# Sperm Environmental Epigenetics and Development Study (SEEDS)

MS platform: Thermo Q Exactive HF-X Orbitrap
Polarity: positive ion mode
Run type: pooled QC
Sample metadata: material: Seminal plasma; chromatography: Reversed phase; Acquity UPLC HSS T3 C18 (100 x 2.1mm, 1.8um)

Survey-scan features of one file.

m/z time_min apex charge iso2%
87.0998 1.76 1.2e8 1 -
86.0964 1.77 1.7e9 1 -
154.0839 1.77 3.1e7 - -
470.1858 1.77 2.8e7 1 -
132.1019 1.79 4.5e9 1 1
86.0965 1.79 1.3e9 1 -
448.2038 1.79 4.9e7 1 2
235.0608 1.79 4.8e7 1 -
154.0839 1.81 6.4e7 - -
86.0965 1.89 1.1e9 - -
132.1019 1.90 7.1e9 1 -
86.0964 1.90 1.3e9 - -
133.1052 1.90 4.9e8 1 -
86.0965 1.96 6.3e8 1 -
104.1071 2.07 3.3e7 - -
104.1071 2.12 3.3e7 - -
218.1388 2.17 3.0e8 1 1
331.1612 2.22 1.9e8 2 -
132.1020 2.22 8.8e7 - -
132.1021 2.27 6.2e7 - -
364.1565 2.30 1.0e8 3 -
395.1906 2.35 5.5e7 2 -
365.6594 2.38 6.3e7 2 -
409.9411 2.38 3.5e7 2 -
410.1917 2.38 2.8e7 - -
395.6825 2.42 2.5e8 2 -
387.1814 2.42 9.4e7 2 -
372.6672 2.42 8.2e7 2 -
387.4321 2.42 7.5e7 - -
366.6798 2.45 2.9e7 2 -
359.6722 2.47 3.2e7 - -
168.0632 2.55 1.2e8 1 -
146.0813 2.55 5.3e7 - -
370.7060 2.57 1.5e8 2 -
267.1500 2.57 4.5e7 2 -
259.6320 2.60 1.2e8 2 -
331.1611 2.62 2.1e8 2 -
268.1039 2.62 9.7e7 - -
424.1933 2.71 4.7e8 2 -
262.1243 2.71 1.1e8 - -
284.0989 2.75 1.1e8 - -
184.0606 2.75 6.6e7 1 -
137.0459 2.78 1.6e8 - -
395.6826 2.78 1.4e8 2 -
269.0880 2.78 2.8e7 - -
287.1770 2.80 7.2e7 - -
424.1932 2.90 2.4e8 2 -
262.1648 2.90 8.8e7 1 -
253.1182 2.95 1.4e8 1 -
375.1146 2.95 5.6e7 - -
257.1131 2.97 3.1e7 1 -
424.1932 2.99 1.3e8 2 -
182.0674 2.99 3.6e7 - -
173.0785 3.17 3.9e7 - -
234.8012 3.31 4.8e8 3 -
351.6980 3.31 3.6e8 2 -
195.1234 3.31 5.9e7 - -
439.1820 3.34 6.6e7 1 -
166.0862 3.35 7.9e9 1 -
120.0808 3.35 3.7e9 1 -
131.0492 3.35 8.8e7 1 -
149.0598 3.35 6.3e7 1 -
91.0542 3.35 3.8e7 - -
95.0492 3.35 3.6e7 1 -
167.0835 3.35 3.0e7 1 -
103.0542 3.37 3.2e8 1 -
188.0681 3.37 1.6e8 1 -
247.1286 3.37 4.7e7 1 -
166.0819 3.39 3.3e7 1 8
482.7217 3.49 2.3e8 2 -
482.9722 3.49 2.2e8 - -
643.2932 3.49 5.5e7 3 -
483.4734 3.49 4.9e7 - -
246.1448 3.49 2.9e7 1 -
166.0726 3.51 3.2e7 - -
113.0346 3.53 3.0e7 - -
167.0564 3.55 5.8e7 - -
486.2255 3.58 1.5e8 - -
276.1804 3.58 3.8e7 - -
268.4837 3.60 4.4e8 3 -
402.2219 3.60 1.5e8 - -
431.9694 3.60 1.4e8 2 -
432.2200 3.60 1.2e8 - -
575.6237 3.60 6.8e7 3 -
232.1543 3.63 7.9e8 1 -
232.1542 3.75 2.8e9 1 1
492.2325 3.75 5.1e7 2 -
492.4832 3.75 5.0e7 1 -
311.1236 3.77 2.9e8 - -
274.1647 3.80 6.1e7 1 -
249.0764 3.82 1.6e8 1 3
191.0735 3.82 4.5e7 1 3
412.9774 3.89 3.1e8 - -
413.2279 3.89 2.6e8 - -
245.6472 3.92 1.2e9 - -
247.1287 3.94 1.3e8 1 -
398.4735 4.09 9.7e8 2 -
398.7236 4.09 8.1e8 - -
530.9621 4.09 1.8e8 - -
399.2246 4.09 1.2e8 - -
494.9110 4.09 3.1e7 3 -
279.1338 4.17 1.5e8 1 1
220.1179 4.19 4.0e7 - -
242.0998 4.19 3.4e7 - -
116.9859 4.24 2.8e7 - -
449.8883 4.29 1.9e8 - -
181.0721 4.29 6.1e7 - -
552.7624 4.31 3.9e7 2 -
468.8954 4.34 5.7e8 3 -
702.8395 4.34 1.2e8 2 -
217.1046 4.34 8.7e7 - -
409.5544 4.38 1.1e9 3 -
337.5293 4.38 6.0e8 3 -
613.8280 4.38 2.2e8 2 -
460.2400 4.38 1.6e8 - -
505.7908 4.38 1.2e8 2 -
462.4813 4.41 6.1e7 2 -
462.7321 4.41 5.9e7 - -
425.9014 4.43 8.7e7 - -
639.7942 4.45 2.9e7 - -
188.0706 4.47 9.9e8 1 -
205.0971 4.47 9.5e8 1 -
520.0146 4.47 1.1e8 - -
519.7639 4.47 9.9e7 2 -
146.0601 4.47 7.9e7 - -
144.0808 4.47 4.6e7 - -
416.2127 4.47 4.3e7 - -
118.0651 4.47 4.3e7 - -
159.0917 4.47 3.8e7 - -
668.3053 4.52 1.5e8 2 -
552.5043 4.52 9.1e7 - -
552.2536 4.52 8.5e7 - -
541.5221 4.52 5.3e7 - -
398.7192 4.52 4.8e7 - -
398.9699 4.52 3.6e7 - -
157.0837 4.59 4.5e7 1 -
116.0706 4.61 8.5e7 - -
454.1908 4.61 3.8e7 - -
343.6298 4.63 2.8e7 - -
244.1543 4.66 8.3e7 - -
276.1804 4.66 3.8e7 - -
445.2166 4.68 1.3e8 2 -
229.1547 4.70 9.6e8 1 -
164.9845 4.70 2.9e7 - -
452.5808 4.73 1.1e8 - -
116.0707 4.73 9.9e7 1 -
473.7276 4.73 5.7e7 2 -
380.8838 4.73 5.2e7 - -
251.1365 4.73 5.1e7 1 -
517.2506 4.75 4.0e8 - -
517.0001 4.75 3.7e8 2 -
517.7514 4.75 1.2e8 - -
688.9974 4.75 7.8e7 3 -
414.0016 4.75 6.1e7 - -
413.8011 4.75 5.8e7 - -
247.1440 4.78 6.8e7 - -
188.0707 4.78 3.3e7 - -
116.9859 4.83 3.0e7 - -
380.6953 4.85 2.3e8 2 -
370.8562 4.89 4.0e8 3 -
181.0721 4.89 1.5e8 - -
555.7809 4.89 1.1e8 - -
246.1700 4.94 4.4e8 - -
164.9845 4.99 3.1e7 - -
116.9860 5.02 3.1e7 - -
149.0123 5.02 2.8e7 - -
395.1949 5.04 1.7e8 3 -
592.2890 5.04 3.3e7 - -
366.1843 5.09 3.2e8 3 -
642.7287 5.17 8.2e7 - -
642.9290 5.17 7.0e7 - -
535.7752 5.17 4.5e7 3 -
642.5284 5.17 4.5e7 1 -
643.1295 5.17 4.4e7 - -
535.6081 5.17 2.9e7 3 -
460.2407 5.19 2.0e8 2 -
460.4911 5.19 1.9e8 - -
261.1307 5.19 9.1e7 - -
460.9923 5.19 3.9e7 - -
613.3185 5.22 7.4e7 3 -
261.1444 5.26 3.0e8 1 -
653.0728 5.26 1.2e8 - -
653.5739 5.26 4.5e7 - -
652.8222 5.29 8.0e7 2 -
522.6596 5.29 8.0e7 - -
522.4592 5.29 6.0e7 - -
522.8601 5.29 6.0e7 - -
590.0312 5.31 1.1e8 - -
589.7807 5.31 9.6e7 2 -
164.9845 5.37 3.1e7 - -
456.2508 5.37 3.0e7 - -
497.0633 5.42 6.5e8 - -
621.0775 5.42 5.6e8 1 -
496.8635 5.42 5.4e8 - -
497.2632 5.42 4.6e8 - -
620.8272 5.42 4.4e8 2 -
621.5782 5.42 2.0e8 - -
202.0473 5.44 7.5e7 1 -
648.3345 5.44 2.8e7 - -
116.9859 5.50 3.1e7 - -
